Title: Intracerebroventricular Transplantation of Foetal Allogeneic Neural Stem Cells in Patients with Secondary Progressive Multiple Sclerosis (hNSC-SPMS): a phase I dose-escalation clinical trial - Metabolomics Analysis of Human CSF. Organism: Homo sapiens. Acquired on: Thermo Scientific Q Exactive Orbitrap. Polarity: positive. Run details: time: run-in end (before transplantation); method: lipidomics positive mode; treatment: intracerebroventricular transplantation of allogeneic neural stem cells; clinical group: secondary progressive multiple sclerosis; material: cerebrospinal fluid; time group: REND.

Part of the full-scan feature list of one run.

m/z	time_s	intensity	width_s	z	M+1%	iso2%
389.015	59	9.0e4	32	-	-	-
318.240	59	4.4e4	14	-	-	-
445.246	59	3.6e4	5	-	-	-
209.081	59	3.4e4	16	-	-	-
505.199	59	3.1e4	18	-	-	-
427.089	59	2.6e4	10	-	-	-
391.012	59	2.4e4	31	-	-	-
442.228	59	2.0e4	16	-	-	-
420.970	59	1.9e4	19	-	-	-
195.054	59	1.7e4	8	-	-	-
218.033	59	1.6e4	8	-	-	-
184.057	60	2.6e4	27	-	-	-
381.167	60	2.6e4	16	-	-	-
201.063	62	2.8e4	35	-	-	-
243.119	62	2.3e4	22	-	-	-
582.207	62	1.6e4	10	-	-	-
176.023	62	1.5e4	9	-	-	-
241.036	63	5.3e4	65	-	-	-
221.087	63	4.2e4	58	-	-	-
390.017	63	3.6e4	33	-	-	-
255.232	63	2.4e4	28	-	-	-
228.232	63	2.3e4	37	-	-	-
168.113	63	1.6e4	7	-	-	-
424.217	63	1.6e4	9	-	-	-
142.035	64	2.1e5	63	-	-	-
158.012	64	1.1e5	40	-	-	-
429.047	64	9.2e4	7	1	29	-
269.211	64	5.2e4	79	-	-	-
597.200	64	3.4e4	61	-	-	-
350.002	64	2.5e4	23	-	-	-
347.005	64	2.2e4	21	-	-	-
368.072	64	1.9e4	17	-	-	-
369.067	64	1.6e4	10	-	-	-
347.121	64	1.6e4	9	-	-	-
326.025	64	1.5e4	13	-	-	-
487.092	66	2.2e5	8	1	39	28
503.066	66	1.3e5	8	1	37	34
447.099	66	1.2e5	10	1	38	21
297.204	66	1.2e5	5	-	-	-
244.103	66	6.4e4	83	-	-	-
465.110	66	5.5e4	5	-	-	-
322.990	66	4.8e4	47	-	-	-
487.280	66	3.6e4	13	-	-	-
257.211	66	3.5e4	8	-	-	-
363.156	66	2.5e4	19	-	-	-
290.269	66	2.5e4	22	-	-	-
204.117	66	2.3e4	13	-	-	-
360.057	66	2.2e4	7	-	-	-
140.986	66	2.1e4	23	-	-	-
301.044	66	1.7e4	8	-	-	-
130.159	66	1.7e4	16	-	-	-
385.119	67	5.9e4	8	-	-	-
331.188	67	5.6e4	7	-	-	-
166.054	67	4.0e4	60	-	-	-
319.055	67	2.3e4	21	-	-	-
262.150	68	2.2e4	14	-	-	-
241.086	69	1.3e5	86	-	-	-
398.084	71	1.2e5	7	-	-	-
166.052	71	1.1e5	66	-	-	-
419.065	71	5.6e4	10	-	-	-
195.123	71	4.7e4	60	-	-	-
435.042	71	4.2e4	6	-	-	-
200.023	71	3.1e4	42	-	-	-
286.099	72	2.5e5	7	-	-	-
253.996	72	2.4e5	6	-	-	-
251.003	72	2.3e5	5	-	-	-
333.119	72	2.3e5	10	-	-	-
194.030	72	2.3e5	5	-	-	-
266.087	72	2.2e5	7	-	-	-
303.055	72	2.1e5	6	-	-	-
287.097	72	2.1e5	7	-	-	-
208.031	72	2.1e5	6	-	-	-
254.014	72	2.1e5	6	-	-	-
177.125	72	2.1e5	6	-	-	-
170.034	72	2.1e5	5	-	-	-
265.089	72	1.9e5	7	-	-	-
308.025	72	1.8e5	6	-	-	-
433.062	72	1.8e5	5	-	-	-
133.013	72	1.7e5	5	-	-	-
417.124	72	1.6e5	7	-	-	-
449.050	72	1.4e5	4	-	-	-
288.078	72	1.4e5	6	-	-	-
265.019	72	1.4e5	5	-	-	-
340.106	72	1.3e5	5	-	-	-
171.031	72	1.3e5	5	-	-	-
268.088	72	1.3e5	6	-	-	-
193.050	72	1.2e5	5	-	-	-
272.048	72	1.2e5	6	-	-	-
234.007	72	1.2e5	5	-	-	-
558.134	72	1.1e5	4	-	-	-
289.076	72	1.1e5	7	-	-	-
413.062	72	1.1e5	9	-	-	-
334.116	72	1.1e5	10	-	-	-
143.055	72	1.0e5	24	-	-	-
194.047	72	9.9e4	5	-	-	-
125.100	72	9.7e4	5	-	-	-
438.612	72	9.5e4	6	-	-	-
176.019	72	9.5e4	5	-	-	-
134.639	72	9.1e4	5	-	-	-
208.040	72	8.9e4	5	-	-	-
396.070	72	8.8e4	5	-	-	-
399.080	72	8.2e4	9	-	-	-
345.067	72	8.0e4	5	-	-	-
253.146	72	7.8e4	9	-	-	-
176.985	72	7.7e4	6	-	-	-
291.056	72	7.3e4	6	-	-	-
286.009	72	7.2e4	6	-	-	-
184.045	72	7.1e4	48	-	-	-
178.475	72	7.1e4	5	-	-	-
291.195	72	6.7e4	7	-	-	-
194.071	72	6.2e4	5	-	-	-
221.117	72	5.2e4	11	-	-	-
273.045	72	4.8e4	10	-	-	-
670.243	72	4.7e4	24	-	-	-
263.134	72	4.3e4	46	-	-	-
158.049	72	4.1e4	52	-	-	-
158.118	72	3.5e4	47	-	-	-
449.078	72	3.4e4	9	-	-	-
161.066	73	2.4e5	128	-	-	-
140.002	73	2.0e5	95	-	-	-
361.007	73	1.5e5	6	-	-	-
290.058	73	1.1e5	7	-	-	-
382.044	73	1.1e5	5	-	-	-
270.068	73	9.7e4	7	-	-	-
271.065	73	9.3e4	7	-	-	-
247.012	73	8.9e4	7	-	-	-
185.086	73	8.5e4	73	-	-	-
327.253	73	7.8e4	24	-	-	-
345.102	73	7.8e4	5	-	-	-
237.079	73	5.7e4	10	-	-	-
596.223	73	3.6e4	27	-	-	-
371.316	73	3.2e4	58	-	-	-
540.147	73	3.2e4	20	-	-	-
373.295	74	2.0e5	9	1	32	-
411.250	74	1.8e5	6	1	19	-
397.293	74	1.3e5	14	-	-	-
341.018	74	1.2e5	7	-	-	-
390.321	74	1.2e5	10	-	-	-
473.081	74	1.1e5	6	-	-	-
455.254	74	9.0e4	10	-	-	-
431.348	74	8.7e4	11	-	-	-
520.340	74	8.7e4	6	-	-	-
489.058	74	6.6e4	5	-	-	-
397.201	74	6.3e4	5	-	-	-
461.289	74	5.2e4	27	-	-	-
632.191	74	5.1e4	75	-	-	-
171.149	74	5.0e4	68	-	-	-
298.274	74	4.8e4	7	-	-	-
320.256	74	4.3e4	16	-	-	-
671.218	74	3.9e4	57	-	-	-
348.039	74	3.2e4	40	-	-	-
187.083	74	2.9e4	29	-	-	-
163.075	74	2.8e4	18	-	-	-
265.252	76	8.9e4	13	-	-	-
288.253	76	6.5e4	11	-	-	-
596.202	77	5.7e4	43	-	-	-
366.300	77	3.8e4	28	-	-	-
471.018	77	2.7e4	13	-	-	-
307.062	77	2.2e4	11	-	-	-
411.010	78	8.7e4	13	-	-	-
367.070	78	6.4e4	43	-	-	-
128.107	78	2.9e4	11	-	-	-
331.004	78	2.8e4	13	-	-	-
479.319	79	5.0e4	28	-	-	-
269.247	79	4.7e4	46	-	-	-
219.030	79	4.0e4	40	-	-	-
493.013	79	3.2e4	8	-	-	-
561.129	79	3.0e4	14	-	-	-
204.993	79	2.9e4	15	-	-	-
403.232	79	2.8e4	14	-	-	-
556.441	79	2.8e4	8	-	-	-
211.144	79	2.6e4	10	-	-	-
313.143	81	6.4e4	23	-	-	-
249.185	81	4.5e4	11	-	-	-
288.992	81	4.0e4	13	-	-	-
284.972	81	3.5e4	10	-	-	-
486.996	81	3.3e4	11	-	-	-
183.011	81	3.2e4	14	-	-	-
467.262	81	3.0e4	11	-	-	-
361.102	81	3.0e4	11	-	-	-
281.952	81	3.0e4	8	-	-	-
368.316	81	2.8e4	13	-	-	-
418.222	81	2.7e4	13	-	-	-
494.172	81	2.5e4	6	-	-	-
307.012	81	2.4e4	6	-	-	-
303.077	82	6.2e4	43	-	-	-
248.005	82	4.8e4	15	-	-	-
203.088	82	3.5e4	41	-	-	-
204.117	82	3.4e4	21	-	-	-
262.150	82	2.9e4	13	-	-	-
305.109	82	2.8e4	13	-	-	-
486.095	83	6.5e4	8	-	-	-
200.201	83	6.2e4	8	-	-	-
350.305	83	4.7e4	21	-	-	-
318.240	83	4.1e4	13	-	-	-
228.232	83	4.1e4	14	-	-	-
264.172	83	3.5e4	15	-	-	-
313.274	83	3.5e4	41	-	-	-
202.056	83	3.3e4	11	-	-	-
228.159	83	3.3e4	15	-	-	-
